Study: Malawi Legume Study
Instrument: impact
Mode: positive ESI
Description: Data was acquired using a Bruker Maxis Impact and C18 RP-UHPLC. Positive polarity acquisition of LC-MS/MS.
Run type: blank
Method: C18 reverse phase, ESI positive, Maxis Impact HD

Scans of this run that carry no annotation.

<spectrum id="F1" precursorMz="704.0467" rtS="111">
<mz>191.0490 389.9691 397.0149 427.4382 452.3174 453.3808 472.1825 515.1401 527.3719 537.0999 639.2356 643.9516 644.0095 645.0063</mz>
<intensity>7 7 7 9 7 7 7 8 8 7 6 14 100 20</intensity>
</spectrum>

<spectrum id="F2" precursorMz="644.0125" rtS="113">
<mz>227.9287 236.9819 261.0635 269.9330 295.9483 347.1037 388.8926 443.8651 456.5196 496.9848 538.0222 641.0018 641.5069 644.0071</mz>
<intensity>4 4 4 4 5 4 4 4 4 5 4 10 4 100</intensity>
</spectrum>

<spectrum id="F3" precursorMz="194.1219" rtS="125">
<mz>98.0587 98.0859 125.0375 127.0479 135.0425 136.0469 138.0555 153.9894 166.9984 171.0449 173.0301 177.0500 184.9642 194.1185</mz>
<intensity>8 8 10 6 18 8 6 7 9 8 10 10 6 100</intensity>
</spectrum>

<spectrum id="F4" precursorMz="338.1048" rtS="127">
<mz>81.0670 84.0830 149.0070 170.0486 177.0293 183.9952 208.0487 242.9104 261.0353 287.0333 291.0922 313.1978 331.2374 338.1088</mz>
<intensity>25 21 19 25 28 21 24 30 22 20 21 22 21 100</intensity>
</spectrum>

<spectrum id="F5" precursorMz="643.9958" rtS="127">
<mz>205.0195 228.9103 285.0586 337.1000 341.1862 402.9655 459.2985 507.5859 519.1181 557.9413 578.8156 620.7266 640.9573 642.2498</mz>
<intensity>61 54 57 61 100 54 57 61 100 63 65 57 93 52</intensity>
</spectrum>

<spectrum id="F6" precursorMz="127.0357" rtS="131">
<mz>84.0476 84.9306 84.9390 84.9595 102.9689 108.9129 109.0299 114.0629 120.9798 122.9850 127.0393</mz>
<intensity>5 5 7 68 17 6 6 6 7 8 100</intensity>
</spectrum>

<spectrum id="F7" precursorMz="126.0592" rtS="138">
<mz>84.9270 84.9598 85.0299 102.9655 103.9427 115.9698 120.9807</mz>
<intensity>5 100 7 15 6 10 8</intensity>
</spectrum>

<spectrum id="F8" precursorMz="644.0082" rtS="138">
<mz>99.0462 200.9403 211.0152 296.9752 410.1371 425.8877 472.9827 475.0333 494.3452 497.1756 522.8589 599.9603 641.5023 644.0086</mz>
<intensity>4 5 4 5 4 6 5 4 4 4 4 6 8 100</intensity>
</spectrum>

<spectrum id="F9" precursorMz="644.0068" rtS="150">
<mz>165.9415 245.0964 314.0815 338.1054 414.2719 444.9694 482.0344 520.6064 528.0120 562.0026 565.1962 576.8734 603.0192 641.0079</mz>
<intensity>49 37 44 37 49 48 52 41 42 40 40 40 45 100</intensity>
</spectrum>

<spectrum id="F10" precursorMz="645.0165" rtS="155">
<mz>125.0334 271.1098 333.8501 364.9343 372.8740 391.3200 409.0562 442.0185 468.8320 550.4624 553.5626 565.5540 573.4703 588.4448</mz>
<intensity>76 71 82 69 60 56 60 67 87 64 62 58 100 73</intensity>
</spectrum>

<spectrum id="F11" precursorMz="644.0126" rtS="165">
<mz>182.0059 243.0358 244.9090 337.1978 421.7249 461.0058 461.6999 462.4809 560.5726 566.9556 602.0178 609.8802 641.0067 644.0136</mz>
<intensity>9 12 8 9 10 8 11 8 8 9 21 9 15 100</intensity>
</spectrum>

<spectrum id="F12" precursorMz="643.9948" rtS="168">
<mz>223.0236 247.9416 316.9284 322.9791 354.2735 361.2787 368.8895 369.1341 413.8409 512.5773 514.5374 518.3231 622.0176 641.0002</mz>
<intensity>49 49 51 57 56 57 56 54 52 48 77 52 49 100</intensity>
</spectrum>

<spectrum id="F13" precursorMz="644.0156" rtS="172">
<mz>242.9470 265.0232 290.9211 316.8996 376.9519 381.9372 384.7683 427.7852 439.1953 518.7735 557.9649 602.0219 622.0311 644.0099</mz>
<intensity>6 6 6 6 6 7 8 9 7 7 6 12 7 100</intensity>
</spectrum>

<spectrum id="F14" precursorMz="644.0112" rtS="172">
<mz>164.9444 210.0475 257.0707 285.1161 313.9514 326.0697 393.9720 445.3742 488.5143 494.8284 537.4591 590.8608 616.0342 644.0095</mz>
<intensity>8 7 8 7 9 9 8 9 8 10 8 7 7 100</intensity>
</spectrum>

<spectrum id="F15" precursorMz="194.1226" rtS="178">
<mz>98.9885 110.9753 112.0310 117.9973 128.9868 135.0449 145.0480 164.9461 167.0714 182.0592 186.9552 187.0356 192.0165 194.1188</mz>
<intensity>8 10 12 8 7 42 21 6 8 9 11 6 9 100</intensity>
</spectrum>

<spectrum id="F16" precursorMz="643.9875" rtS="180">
<mz>232.9311 242.0334 301.3771 336.3475 394.8942 401.8644 498.9966 511.6539 534.9146 538.9616 552.6202 577.0557 641.0031 642.2761</mz>
<intensity>34 33 37 41 37 38 35 48 38 33 33 37 100 47</intensity>
</spectrum>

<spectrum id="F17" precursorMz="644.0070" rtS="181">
<mz>155.0830 280.9094 310.9845 374.9773 407.1816 445.2917 463.3808 538.4303 552.8961 559.1176 559.3291 601.9991 640.9867 644.0092</mz>
<intensity>5 5 5 5 6 6 7 8 5 5 5 8 7 100</intensity>
</spectrum>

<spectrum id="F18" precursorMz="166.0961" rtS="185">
<mz>82.0254 84.9600 113.9631 124.0870 125.9853 142.0220 143.9622 143.9997 147.9848 150.0624 151.0121 151.0397 162.0062</mz>
<intensity>6 100 8 19 11 8 6 33 7 8 5 7 26</intensity>
</spectrum>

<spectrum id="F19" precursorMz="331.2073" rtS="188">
<mz>139.0125 149.0611 154.1229 213.0917 214.9953 254.9788 287.0681 292.0092 294.0703 295.1722 298.1709 309.9072 329.1897 331.2074</mz>
<intensity>5 23 6 5 5 5 5 8 5 5 5 7 11 100</intensity>
</spectrum>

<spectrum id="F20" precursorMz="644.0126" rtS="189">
<mz>143.0551 151.9803 336.9193 397.4663 497.0286 554.9640 577.9271 583.1299 602.0249 603.0195 605.2549 621.9986 640.9945 644.0098</mz>
<intensity>5 4 5 5 4 4 6 4 10 4 4 6 7 100</intensity>
</spectrum>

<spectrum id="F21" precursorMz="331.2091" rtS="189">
<mz>127.0062 149.0609 162.0088 167.1748 189.1407 203.0052 245.0641 246.9688 285.0851 291.0805 309.0594 314.0450 329.1945 331.2094</mz>
<intensity>6 18 4 4 4 4 6 6 4 4 5 6 8 100</intensity>
</spectrum>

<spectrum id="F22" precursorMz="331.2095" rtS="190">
<mz>89.0582 128.0618 134.0446 149.0581 257.0992 269.0782 276.9444 283.9408 303.1888 303.9001 306.9960 319.0577 329.1934 331.2102</mz>
<intensity>4 3 2 5 4 3 2 3 2 3 3 3 13 100</intensity>
</spectrum>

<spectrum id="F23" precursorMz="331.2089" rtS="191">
<mz>137.0403 142.9385 149.0604 215.0218 229.0378 230.8864 232.9552 247.0331 260.9809 261.1340 267.8055 297.9731 329.1891 331.2087</mz>
<intensity>3 3 11 4 4 3 4 3 3 4 4 3 14 100</intensity>
</spectrum>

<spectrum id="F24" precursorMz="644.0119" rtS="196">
<mz>134.0229 136.0420 169.1017 262.8806 273.9128 309.9542 350.9563 437.0200 446.9211 447.0643 457.0889 641.0296 641.5056 644.0109</mz>
<intensity>10 9 9 9 8 10 10 9 9 9 11 12 11 100</intensity>
</spectrum>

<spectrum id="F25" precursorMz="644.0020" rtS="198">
<mz>194.9471 197.0170 236.0789 274.8918 319.0893 323.0282 383.0246 455.9799 467.1678 545.9019 561.1069 569.9991 641.0064 641.3547</mz>
<intensity>67 72 61 52 52 74 65 52 54 63 57 52 100 65</intensity>
</spectrum>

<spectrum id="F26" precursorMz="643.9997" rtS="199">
<mz>96.9708 393.9298 414.9491 418.9073 421.5160 503.3947 521.9761 537.0059 582.8712 598.6891 601.9743 602.0276 640.8971 642.3595</mz>
<intensity>67 69 53 61 53 51 57 59 59 51 69 100 63 76</intensity>
</spectrum>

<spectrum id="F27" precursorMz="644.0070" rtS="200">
<mz>240.9118 280.8478 291.9617 309.9402 439.8398 445.7619 452.1167 499.7972 531.0649 568.4884 582.9907 590.2863 641.0304 644.0133</mz>
<intensity>9 8 7 10 7 7 9 8 8 7 8 7 11 100</intensity>
</spectrum>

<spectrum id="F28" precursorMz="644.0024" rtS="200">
<mz>278.0667 280.8255 285.9036 321.8148 447.9148 484.4800 499.9764 511.4345 523.9537 602.0251 640.9915 641.5076 642.0114 644.0090</mz>
<intensity>4 5 5 4 4 7 8 4 6 6 7 9 10 100</intensity>
</spectrum>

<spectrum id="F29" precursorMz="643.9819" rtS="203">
<mz>248.9130 287.1153 328.7162 331.0172 339.2166 340.0830 344.4282 381.0959 455.6775 466.8036 500.9249 602.0224 623.2822 640.9999</mz>
<intensity>47 50 43 58 46 46 42 42 49 39 43 100 45 50</intensity>
</spectrum>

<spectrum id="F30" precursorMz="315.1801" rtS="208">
<mz>105.0365 149.0584 150.0609 194.8799 194.9812 216.1237 217.0329 220.0425 246.9949 265.0042 292.9225 292.9613 308.0219 309.0112</mz>
<intensity>15 100 16 10 7 10 17 10 7 9 12 9 10 11</intensity>
</spectrum>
